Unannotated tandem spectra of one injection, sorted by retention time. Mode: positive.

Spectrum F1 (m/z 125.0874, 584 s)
M/Z|RA
124.086|100
125.087|17
125.113|5
123.966|3

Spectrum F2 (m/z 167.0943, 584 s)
M/Z|RA
124.087|100

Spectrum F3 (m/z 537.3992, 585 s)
M/Z|RA
537.398|100
318.795|8
172.864|6
365.104|5
278.081|5
490.458|5
517.505|4
384.975|4
267.798|4
282.280|4
408.781|3
183.099|3
534.988|3
283.002|2

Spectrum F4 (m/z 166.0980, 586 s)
M/Z|RA
166.100|100
124.087|37
106.074|18

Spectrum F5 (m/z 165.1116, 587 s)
M/Z|RA
165.113|100
124.084|71

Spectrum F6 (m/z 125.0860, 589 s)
M/Z|RA
124.086|100
125.086|22
124.039|5
125.029|1

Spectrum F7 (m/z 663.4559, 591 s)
M/Z|RA
663.460|100
495.260|75
383.140|65
607.386|54
439.202|51
551.321|29
251.047|25
384.145|20
327.079|18
552.333|14
496.268|14
440.207|14
608.392|11
111.057|11

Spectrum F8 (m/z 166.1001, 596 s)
M/Z|RA
124.087|100
80.947|29

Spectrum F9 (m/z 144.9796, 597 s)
M/Z|RA
121.967|100
144.981|98
103.953|19
104.047|12

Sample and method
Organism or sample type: Homo sapiens
Instrument: maXis
Preparation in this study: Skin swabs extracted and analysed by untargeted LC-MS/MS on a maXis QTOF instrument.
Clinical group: psoriasis
Material: skin swab
Study: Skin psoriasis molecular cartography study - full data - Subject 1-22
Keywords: Skin, Psoriasis
